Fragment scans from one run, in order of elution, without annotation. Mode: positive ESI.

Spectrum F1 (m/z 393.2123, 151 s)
149.0158 = 12
175.1420 = 11
213.1689 = 16
236.1816 = 13
247.0182 = 18
257.1045 = 16
303.0730 = 19
303.1110 = 9
363.2611 = 13
373.9684 = 18
393.2077 = 100

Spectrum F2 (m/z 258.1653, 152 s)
103.0756 = 38
111.0067 = 27
184.9726 = 35
188.1438 = 36
201.1752 = 10
232.2549 = 12
258.1665 = 100

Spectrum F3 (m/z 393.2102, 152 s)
149.0161 = 68
211.1474 = 57
233.1641 = 60
240.0696 = 100
249.1143 = 52
257.1603 = 54
285.9167 = 42
291.0814 = 88
299.0131 = 20
327.1624 = 44
332.9467 = 54
367.1540 = 21
386.9884 = 33
391.1890 = 32

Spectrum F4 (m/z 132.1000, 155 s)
86.0950 = 51
132.1001 = 100

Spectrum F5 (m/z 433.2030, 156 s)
133.0862 = 4
181.0596 = 6
187.0881 = 5
209.0852 = 5
265.1503 = 7
283.1864 = 6
307.0997 = 5
319.0502 = 4
341.1035 = 6
372.2279 = 7
404.1206 = 6
415.2494 = 33
416.2625 = 9
433.2032 = 100

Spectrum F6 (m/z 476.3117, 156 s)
133.0853 = 30
205.0504 = 17
249.0714 = 31
259.0290 = 27
265.1643 = 24
271.0520 = 17
295.1452 = 17
399.1831 = 10
414.2657 = 13
428.9673 = 34
437.2964 = 6
459.2732 = 100
460.2894 = 51
461.2694 = 19

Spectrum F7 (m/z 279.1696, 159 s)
86.0980 = 100
103.0566 = 38
120.0815 = 59
167.0182 = 28
201.0479 = 23
205.0082 = 18
207.1775 = 32
217.0978 = 28
239.0859 = 33
242.1427 = 12
243.0384 = 38
255.0139 = 8
277.1383 = 10

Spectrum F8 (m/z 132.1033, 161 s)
109.5269 = 31
115.0782 = 14
132.1049 = 100

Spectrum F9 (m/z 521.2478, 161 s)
135.1192 = 100
186.1265 = 69
293.1175 = 28
365.0681 = 64
421.1324 = 39
435.0470 = 47
518.3036 = 56
519.2365 = 77

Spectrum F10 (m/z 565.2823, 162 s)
129.1013 = 9
167.0759 = 9
168.9842 = 15
193.0749 = 8
324.0195 = 10
359.1047 = 10
376.1713 = 8
380.9963 = 7
437.0876 = 8
470.0969 = 6
491.5872 = 15
562.2075 = 7
563.1167 = 8
565.2844 = 100

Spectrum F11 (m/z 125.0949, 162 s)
81.0693 = 10
84.9617 = 34
107.0883 = 57
125.0933 = 100

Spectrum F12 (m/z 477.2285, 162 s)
87.0510 = 4
177.1122 = 9
179.1303 = 6
221.1369 = 6
257.1201 = 4
275.0744 = 7
281.0873 = 4
283.1749 = 4
314.2087 = 5
415.2572 = 5
454.9334 = 3
459.2718 = 20
460.2957 = 14
477.2312 = 100

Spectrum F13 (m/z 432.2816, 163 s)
133.0872 = 11
134.0920 = 7
177.1078 = 5
219.1024 = 10
227.1224 = 10
230.9204 = 6
254.0875 = 5
303.1020 = 5
312.8478 = 6
332.2229 = 5
360.2461 = 4
415.2505 = 100
416.2574 = 23
432.2804 = 65

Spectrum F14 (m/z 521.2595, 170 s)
89.0579 = 2
108.0693 = 2
133.0840 = 5
177.1155 = 3
271.0793 = 8
284.1716 = 1
291.0592 = 2
327.2150 = 2
373.1552 = 1
501.2692 = 2
503.3073 = 12
504.2979 = 2
519.2978 = 2
521.2548 = 100

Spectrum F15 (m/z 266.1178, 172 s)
95.0913 = 22
129.0208 = 12
157.0475 = 100
159.0503 = 15
175.0631 = 41
177.1705 = 14
185.0463 = 32
189.0670 = 13
193.1294 = 14
203.0522 = 46
203.0897 = 73
204.1026 = 14
231.0965 = 18
249.0945 = 65

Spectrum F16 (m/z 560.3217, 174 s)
133.0854 = 15
177.1167 = 9
181.0412 = 11
235.0990 = 13
293.0793 = 13
311.1461 = 13
327.2048 = 11
339.0627 = 9
371.0922 = 10
455.2394 = 10
543.3055 = 100
544.2997 = 33
547.3279 = 11
560.3286 = 77

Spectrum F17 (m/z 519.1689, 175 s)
89.0612 = 3
133.0827 = 3
221.1414 = 4
222.1566 = 3
271.0007 = 2
271.0457 = 2
271.0784 = 100
272.0867 = 13
499.3124 = 3
503.3080 = 23
504.3142 = 4
516.4979 = 2

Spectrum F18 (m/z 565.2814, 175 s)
133.0858 = 3
181.0435 = 1
221.1372 = 1
318.1818 = 1
327.2004 = 1
397.2405 = 1
441.2722 = 1
503.3050 = 1
545.3146 = 2
547.3344 = 12
548.3491 = 4
562.3333 = 1
563.1351 = 1
565.2827 = 100

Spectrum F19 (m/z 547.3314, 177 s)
87.0424 = 18
90.0627 = 25
118.9990 = 15
133.0835 = 41
155.0775 = 14
177.1075 = 37
222.1431 = 21
285.1345 = 17
305.1048 = 18
415.2550 = 15
485.2787 = 15
503.3071 = 24
545.1929 = 23
547.3369 = 100

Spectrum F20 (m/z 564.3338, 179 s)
89.0601 = 37
133.0850 = 43
134.0877 = 16
177.1139 = 55
186.0314 = 13
193.1018 = 13
328.2034 = 14
366.8852 = 14
371.2232 = 17
503.3083 = 12
504.9803 = 13
512.2547 = 14
547.3321 = 100
548.3514 = 17

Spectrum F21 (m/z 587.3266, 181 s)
103.0387 = 18
133.0846 = 42
155.0667 = 19
177.1141 = 48
207.1199 = 14
226.0231 = 15
245.1420 = 15
263.1604 = 16
285.1305 = 15
367.1849 = 16
449.1451 = 16
451.9134 = 15
452.1276 = 19
587.3317 = 100

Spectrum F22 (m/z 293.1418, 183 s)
175.0693 = 70
189.0424 = 84
205.0728 = 48
225.0628 = 67
231.1537 = 81
233.0664 = 73
235.1259 = 61
235.1686 = 81
241.0314 = 86
259.0980 = 84
270.9289 = 78
275.2570 = 75
291.1867 = 66
293.1375 = 100

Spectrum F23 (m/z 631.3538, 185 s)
133.0873 = 15
155.0731 = 10
175.0898 = 7
177.1168 = 7
181.0426 = 7
237.1064 = 7
294.9390 = 7
305.1689 = 7
349.1819 = 11
437.2278 = 7
437.2532 = 8
459.2960 = 7
477.0256 = 9
631.3514 = 100

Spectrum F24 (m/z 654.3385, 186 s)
89.0609 = 14
133.0872 = 15
177.1156 = 5
178.1127 = 3
267.1766 = 5
320.9723 = 4
364.9151 = 4
397.2134 = 4
405.0970 = 4
553.1329 = 3
628.1586 = 3
635.3846 = 9
652.4083 = 38
654.3402 = 100

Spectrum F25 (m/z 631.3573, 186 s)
175.0937 = 49
177.1079 = 47
181.0444 = 41
267.1425 = 31
305.1623 = 45
324.1779 = 39
331.1714 = 43
349.1841 = 30
377.2005 = 34
438.2692 = 38
478.0612 = 37
491.2837 = 44
629.2905 = 100
629.3393 = 89

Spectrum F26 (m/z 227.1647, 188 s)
101.9894 = 30
107.0875 = 22
113.0954 = 25
121.0364 = 22
127.0687 = 22
130.0463 = 27
165.1252 = 25
167.1391 = 24
181.1175 = 21
181.1411 = 28
186.9572 = 44
191.1390 = 45
209.1501 = 100
213.0127 = 29

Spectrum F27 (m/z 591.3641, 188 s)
87.0432 = 17
109.0661 = 11
133.0894 = 31
170.9924 = 15
177.1091 = 32
221.0781 = 11
265.1738 = 22
315.0379 = 12
353.2100 = 15
371.2232 = 18
397.2438 = 12
415.2472 = 16
503.3318 = 15
591.3586 = 100

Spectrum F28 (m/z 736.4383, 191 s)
155.0749 = 85
173.0755 = 52
175.0882 = 64
221.1343 = 100
271.1040 = 53
309.0481 = 63
311.0692 = 93
319.1264 = 75
328.2006 = 59
535.3126 = 59
657.3573 = 78
679.4058 = 59
719.3867 = 82
720.4300 = 63

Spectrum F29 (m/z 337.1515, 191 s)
89.0614 = 15
117.0872 = 27
133.0887 = 12
135.1002 = 100
136.1059 = 11
157.0489 = 42
177.1068 = 14
185.0489 = 12
229.0694 = 18
233.0655 = 7
263.1091 = 15
283.1699 = 8
291.1426 = 29
292.1438 = 8

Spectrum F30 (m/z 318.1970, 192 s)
89.0613 = 42
111.0747 = 18
124.0820 = 19
133.0838 = 100
175.0958 = 10
177.1151 = 69
186.1212 = 14
195.1212 = 19
199.1195 = 19
250.9370 = 11
265.1588 = 16
270.9550 = 11
280.0914 = 19
293.0910 = 15

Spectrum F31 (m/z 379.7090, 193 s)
89.0612 = 32
99.0444 = 47
111.0468 = 29
131.0722 = 23
133.0866 = 47
177.1129 = 31
243.1186 = 21
248.1358 = 100
249.1454 = 33
261.1288 = 33
347.1689 = 22
349.1915 = 31
371.1935 = 38
375.1967 = 28

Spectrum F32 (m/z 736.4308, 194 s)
95.0464 = 3
133.0860 = 15
165.0153 = 3
177.1140 = 9
276.1151 = 3
283.1733 = 4
287.1528 = 7
427.1241 = 3
499.2666 = 4
691.5238 = 3
719.3970 = 18
720.4158 = 12
721.4223 = 5
736.4326 = 100

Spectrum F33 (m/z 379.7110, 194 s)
89.0585 = 36
90.0582 = 27
133.0867 = 100
248.1413 = 47
250.0823 = 29
262.1198 = 27
298.9895 = 32
305.1501 = 33
338.6932 = 29
345.1711 = 27
349.1871 = 48
360.1981 = 39
371.2085 = 33
377.1013 = 29

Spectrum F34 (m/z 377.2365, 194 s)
89.0619 = 52
111.0432 = 62
133.0874 = 60
175.1019 = 44
177.0942 = 43
193.0841 = 36
221.1112 = 57
243.1245 = 38
263.1438 = 52
305.1615 = 100
350.1884 = 38
368.7243 = 40
375.0926 = 35
375.1820 = 57

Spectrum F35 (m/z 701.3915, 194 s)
134.0888 = 2
173.0749 = 2
194.0592 = 2
293.0349 = 2
372.9468 = 2
603.2061 = 2
636.2043 = 2
644.0195 = 2
697.4247 = 2
697.6161 = 2
698.3767 = 3
698.4323 = 3
699.4378 = 2
701.3989 = 100

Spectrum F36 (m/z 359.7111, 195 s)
89.0580 = 100
133.0854 = 93
135.0885 = 15
151.0962 = 16
157.0863 = 28
173.0809 = 21
177.1132 = 57
188.0995 = 15
195.1233 = 19
233.0661 = 20
243.0446 = 16
261.1262 = 17
271.0841 = 24
351.7016 = 18

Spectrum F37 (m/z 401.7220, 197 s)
89.0548 = 24
99.0408 = 31
133.0829 = 100
233.0746 = 30
243.1176 = 24
261.1292 = 41
305.1549 = 28
307.1741 = 20
331.1704 = 21
347.1719 = 25
349.1766 = 21
391.2080 = 25
393.2071 = 39
393.7159 = 32

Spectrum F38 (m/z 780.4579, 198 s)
99.0442 = 9
133.0853 = 27
187.0927 = 11
199.0669 = 9
257.1343 = 11
269.1340 = 10
306.9982 = 9
327.1950 = 10
441.1570 = 10
562.8602 = 10
693.9872 = 12
763.4302 = 9
764.4276 = 11
780.4551 = 100

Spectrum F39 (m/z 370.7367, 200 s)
89.0584 = 27
90.0634 = 25
133.0886 = 52
153.1232 = 18
177.1089 = 100
178.1201 = 19
221.1357 = 24
234.0263 = 18
247.0061 = 23
266.1652 = 25
308.0752 = 19
315.9425 = 26
349.1207 = 17
369.1935 = 22

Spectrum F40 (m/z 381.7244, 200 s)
89.0622 = 28
91.0510 = 13
123.0737 = 12
133.0846 = 100
135.1003 = 15
165.1347 = 15
177.1079 = 36
188.1005 = 15
210.1168 = 13
222.8472 = 13
277.1024 = 12
285.1602 = 11
289.1659 = 12
305.1600 = 12

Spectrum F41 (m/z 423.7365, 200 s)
89.0601 = 75
111.0424 = 38
133.0860 = 100
134.0887 = 17
166.0908 = 15
177.1105 = 39
253.1252 = 18
296.1481 = 19
349.1790 = 29
391.1916 = 24
393.2100 = 19
404.2314 = 27
415.2208 = 64
415.7266 = 22

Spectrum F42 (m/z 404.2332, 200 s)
89.0610 = 52
111.0434 = 27
133.0858 = 100
151.0928 = 13
155.0665 = 11
175.0975 = 12
177.1112 = 55
188.1080 = 8
189.0425 = 8
199.0960 = 10
221.1383 = 8
261.1334 = 8
349.1934 = 10
371.2335 = 9

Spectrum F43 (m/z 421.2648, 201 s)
89.0643 = 34
90.0643 = 21
99.0464 = 27
133.0871 = 100
134.0974 = 23
175.0927 = 41
177.1122 = 34
178.1141 = 21
266.1119 = 23
287.1512 = 26
391.1892 = 34
393.1968 = 22
404.2237 = 48
415.2213 = 48

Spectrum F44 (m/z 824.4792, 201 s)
133.0861 = 43
155.0687 = 9
175.0973 = 13
177.1074 = 23
178.1112 = 23
197.0819 = 8
222.0692 = 11
237.1349 = 10
365.0625 = 8
526.3041 = 8
549.1713 = 9
807.4341 = 12
807.4735 = 15
824.4843 = 100

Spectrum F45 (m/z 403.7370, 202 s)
89.0598 = 55
133.0854 = 100
137.0599 = 9
155.0718 = 9
177.1102 = 61
221.1343 = 23
233.0754 = 13
239.1471 = 19
259.0855 = 13
276.1530 = 12
277.0943 = 15
283.1922 = 11
320.1842 = 10
395.2256 = 16

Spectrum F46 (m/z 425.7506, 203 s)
83.0489 = 15
89.0588 = 51
90.0650 = 30
132.0757 = 26
133.0856 = 100
144.0867 = 16
155.0709 = 19
177.1125 = 56
178.1096 = 15
221.1408 = 19
263.1489 = 21
283.0578 = 18
331.2165 = 14
417.7328 = 14

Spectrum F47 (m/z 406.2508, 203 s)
87.0472 = 25
89.0601 = 32
133.0861 = 100
155.1002 = 30
177.1156 = 32
179.1161 = 18
221.1354 = 20
235.0866 = 21
327.1974 = 22
332.0485 = 18
377.0138 = 15
384.2636 = 19
385.9723 = 16
403.1157 = 21

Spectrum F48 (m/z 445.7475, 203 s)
89.0629 = 19
90.0628 = 18
99.0449 = 55
129.0605 = 17
133.0840 = 100
177.1118 = 61
261.1222 = 16
285.1880 = 15
305.1526 = 24
349.1864 = 24
392.2070 = 20
393.2060 = 26
437.2342 = 57
444.1414 = 17

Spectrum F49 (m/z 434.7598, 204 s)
89.0620 = 13
99.0437 = 20
111.0470 = 13
133.0861 = 100
188.0990 = 15
261.1316 = 21
262.1042 = 14
305.1513 = 14
320.9098 = 12
325.0823 = 13
349.1860 = 13
371.2294 = 21
383.2191 = 18
393.2109 = 21

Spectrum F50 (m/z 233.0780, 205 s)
86.0959 = 3
101.0589 = 1
119.0238 = 1
162.9664 = 1
187.1254 = 1
194.0728 = 1
198.9846 = 1
233.0777 = 100

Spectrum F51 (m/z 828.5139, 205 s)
115.0812 = 23
133.0840 = 14
177.1119 = 17
270.0886 = 14
271.0901 = 17
324.9756 = 15
376.8577 = 17
413.1831 = 23
465.1115 = 15
487.8772 = 15
504.3318 = 19
589.3252 = 15
655.9686 = 14
828.5083 = 100

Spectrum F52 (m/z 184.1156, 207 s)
95.0175 = 8
107.0512 = 12
113.9657 = 21
123.0825 = 9
145.1071 = 7
156.1345 = 11
161.0987 = 37
162.0989 = 17
166.0367 = 3
173.0667 = 6
179.1169 = 8
181.1259 = 8
184.1147 = 100

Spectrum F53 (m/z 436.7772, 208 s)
89.0597 = 71
117.0953 = 14
122.0977 = 13
133.0851 = 100
177.1095 = 62
181.0475 = 34
182.0600 = 14
232.1367 = 22
243.1497 = 21
263.1431 = 15
265.1578 = 13
273.1195 = 14
279.1684 = 14
417.1510 = 17

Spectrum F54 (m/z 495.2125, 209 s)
137.0585 = 16
145.0437 = 14
151.0368 = 31
169.0516 = 28
177.0017 = 12
181.0516 = 12
185.0796 = 24
210.9981 = 14
297.1471 = 47
313.0974 = 18
315.1649 = 15
373.1842 = 12
492.7390 = 17
495.2134 = 100

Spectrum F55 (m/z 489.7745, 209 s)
87.0420 = 33
89.0609 = 83
111.0428 = 100
114.0669 = 29
133.0869 = 80
177.1102 = 58
195.1249 = 33
349.1848 = 41
419.2172 = 35
436.2347 = 31
438.2605 = 27
479.3102 = 38
481.2576 = 83
481.7619 = 30

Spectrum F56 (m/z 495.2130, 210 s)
133.0876 = 100
151.0395 = 82
163.0754 = 55
177.1194 = 45
231.0731 = 45
239.1510 = 51
251.1656 = 43
253.1903 = 49
272.0915 = 45
297.1487 = 62
313.1035 = 65
317.0904 = 49
381.1179 = 41
459.2765 = 46

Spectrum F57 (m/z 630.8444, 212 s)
109.0650 = 20
133.0859 = 100
177.1101 = 68
199.1092 = 19
277.0970 = 34
287.1545 = 39
294.1619 = 25
327.1948 = 24
371.2227 = 54
393.2199 = 38
417.2257 = 17
437.2447 = 39
559.0796 = 20
622.3661 = 25

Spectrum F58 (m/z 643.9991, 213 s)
139.0758 = 57
177.1106 = 46
195.1377 = 100
199.0976 = 58
219.1052 = 48
238.0287 = 57
265.1589 = 44
283.1730 = 46
287.1455 = 47
343.1234 = 46
375.2074 = 56
419.2376 = 45
609.4195 = 44
642.3607 = 47

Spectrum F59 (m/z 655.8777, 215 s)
87.0470 = 26
133.0857 = 100
196.1047 = 26
231.8894 = 25
243.1214 = 37
261.1205 = 28
283.1738 = 50
367.1896 = 34
375.1946 = 40
393.2013 = 27
437.2358 = 32
644.8501 = 27
652.8448 = 25
653.3414 = 27

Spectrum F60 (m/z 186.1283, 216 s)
79.0184 = 10
98.9718 = 8
125.0609 = 10
127.0924 = 8
139.1094 = 9
145.1046 = 11
149.0958 = 8
157.1351 = 8
163.0040 = 7
163.1129 = 71
164.1219 = 13
181.1252 = 18
182.1316 = 10
186.1307 = 100

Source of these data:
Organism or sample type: Homo sapiens
Instrument: maXis
Study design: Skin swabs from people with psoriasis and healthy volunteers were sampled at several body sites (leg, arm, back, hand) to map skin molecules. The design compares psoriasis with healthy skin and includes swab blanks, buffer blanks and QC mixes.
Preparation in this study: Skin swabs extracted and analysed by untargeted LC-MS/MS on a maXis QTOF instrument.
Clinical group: psoriasis
Material: skin swab
Project: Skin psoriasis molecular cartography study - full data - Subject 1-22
